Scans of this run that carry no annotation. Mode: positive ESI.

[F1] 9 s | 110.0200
87.004 = 999 | 77.999 = 197 | 72.937 = 125 | 96.010 = 72 | 69.934 = 69

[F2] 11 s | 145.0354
122.019 = 999 | 84.960 = 208 | 121.967 = 107 | 126.955 = 82 | 97.008 = 78

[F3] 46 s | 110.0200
87.004 = 999 | 77.999 = 212 | 96.010 = 104 | 69.934 = 78 | 72.938 = 44

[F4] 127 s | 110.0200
87.004 = 999 | 77.999 = 167 | 67.055 = 63 | 96.010 = 61 | 72.938 = 48 | 69.934 = 46 | 105.004 = 33 | 100.878 = 30

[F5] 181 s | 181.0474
116.972 = 999 | 56.965 = 318 | 139.988 = 292 | 116.985 = 246 | 98.975 = 207 | 134.996 = 162 | 148.962 = 162 | 97.991 = 160 | 140.952 = 134 | 140.069 = 116 | 116.002 = 105 | 98.962 = 52 | 57.935 = 40 | 171.978 = 37

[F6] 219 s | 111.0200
88.004 = 999 | 87.004 = 859 | 70.958 = 846 | 70.942 = 612 | 97.010 = 606 | 69.934 = 427 | 88.968 = 410 | 88.952 = 376 | 77.999 = 233 | 89.002 = 148 | 78.999 = 87 | 55.935 = 72 | 89.035 = 52

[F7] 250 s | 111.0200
88.004 = 999 | 70.958 = 510 | 97.010 = 394 | 87.004 = 310 | 70.942 = 205 | 69.934 = 192 | 89.002 = 174 | 88.969 = 153 | 77.999 = 111 | 98.007 = 105 | 88.953 = 91 | 55.935 = 60

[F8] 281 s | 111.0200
88.004 = 999 | 87.004 = 427 | 97.010 = 411 | 70.958 = 283 | 70.942 = 172 | 89.002 = 148 | 69.934 = 127 | 88.969 = 99 | 98.007 = 69 | 77.999 = 66 | 88.953 = 58 | 96.010 = 44 | 55.935 = 44

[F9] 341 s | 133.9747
74.938 = 999 | 115.964 = 844 | 90.001 = 458 | 92.904 = 423 | 92.948 = 315 | 89.002 = 239 | 99.007 = 205 | 133.975 = 183 | 116.972 = 164 | 123.965 = 77 | 100.006 = 71 | 91.001 = 64 | 118.968 = 57 | 72.938 = 55 | 119.958 = 48 | 105.070 = 46 | 117.960 = 45 | 64.928 = 45 | 118.864 = 45 | 57.935 = 44

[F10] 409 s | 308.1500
251.082 = 999 | 308.152 = 261 | 220.906 = 213 | 238.074 = 122 | 202.895 = 80 | 252.085 = 53 | 239.081 = 32

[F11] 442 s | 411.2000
411.205 = 999 | 243.016 = 456 | 215.021 = 417 | 181.052 = 404 | 229.037 = 390 | 157.016 = 306 | 189.006 = 302 | 167.037 = 300 | 257.032 = 286 | 336.170 = 269 | 195.068 = 266 | 201.006 = 258 | 229.000 = 230 | 185.011 = 224 | 203.021 = 200 | 171.031 = 193 | 174.991 = 191 | 243.052 = 183 | 145.016 = 159 | 223.099 = 117 | 153.021 = 115 | 143.000 = 111 | 140.985 = 108 | 285.064 = 106 | 199.027 = 99 | 209.083 = 98 | 169.016 = 96 | 131.000 = 92

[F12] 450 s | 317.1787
317.180 = 999 | 253.864 = 117 | 117.959 = 103 | 107.923 = 80 | 124.929 = 70 | 67.935 = 62

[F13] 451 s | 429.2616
429.261 = 999 | 85.029 = 139 | 311.294 = 118 | 331.022 = 70 | 169.120 = 66 | 95.086 = 58 | 99.997 = 53 | 106.064 = 52

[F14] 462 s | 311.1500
189.006 = 999 | 174.991 = 575 | 203.021 = 557 | 185.010 = 479 | 131.000 = 380 | 170.995 = 291 | 199.027 = 251 | 143.000 = 229 | 181.053 = 207 | 195.069 = 118 | 153.020 = 91 | 167.036 = 89 | 157.016 = 72 | 145.016 = 72 | 140.984 = 65 | 266.320 = 59 | 211.029 = 58 | 213.239 = 57 | 180.095 = 56 | 121.101 = 51 | 95.999 = 47

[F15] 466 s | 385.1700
385.168 = 999 | 189.006 = 701 | 174.990 = 365 | 170.995 = 344 | 140.985 = 278 | 211.027 = 243 | 203.021 = 121 | 215.021 = 117 | 205.016 = 104 | 217.016 = 98 | 237.042 = 96 | 197.011 = 91 | 169.015 = 83 | 177.021 = 82 | 185.011 = 79 | 235.027 = 78 | 225.040 = 77 | 209.011 = 72 | 231.032 = 71 | 167.001 = 70 | 285.115 = 70 | 131.000 = 66 | 255.066 = 63 | 190.999 = 62 | 243.069 = 61 | 231.067 = 60 | 223.024 = 59 | 241.052 = 58

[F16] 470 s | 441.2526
339.221 = 999 | 321.210 = 576 | 395.247 = 147 | 340.225 = 50 | 357.231 = 44 | 211.254 = 34 | 170.091 = 31

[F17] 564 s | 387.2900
260.143 = 999 | 246.128 = 224 | 274.159 = 178 | 387.293 = 146 | 261.147 = 124 | 232.112 = 93 | 358.254 = 79 | 288.174 = 55

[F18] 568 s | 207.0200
115.964 = 999 | 133.975 = 259 | 184.002 = 127 | 165.991 = 77 | 116.972 = 51 | 113.964 = 33 | 156.991 = 32

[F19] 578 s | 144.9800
121.966 = 999 | 62.930 = 197 | 103.956 = 112 | 120.965 = 43 | 144.982 = 33

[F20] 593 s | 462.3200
363.206 = 999 | 251.082 = 315 | 462.324 = 233 | 215.266 = 60 | 73.015 = 59 | 123.065 = 55 | 195.783 = 54

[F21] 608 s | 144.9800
121.966 = 999 | 62.930 = 183 | 103.956 = 110 | 144.982 = 37

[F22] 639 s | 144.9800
121.966 = 999 | 62.930 = 201 | 103.956 = 109 | 144.982 = 43

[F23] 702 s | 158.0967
158.097 = 999 | 90.977 = 217 | 102.091 = 58 | 117.960 = 55 | 76.933 = 42

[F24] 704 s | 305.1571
305.156 = 999 | 91.054 = 214 | 212.238 = 70 | 155.045 = 48

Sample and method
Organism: Mus musculus
Acquired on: Q Exactive
Sample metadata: extract: methanol-water (1:1); material: uterus; method: C18 reverse phase, positive ESI, Q Exactive; sex: female
Study: ABX 3D Mouse Plates 17-21
Accession: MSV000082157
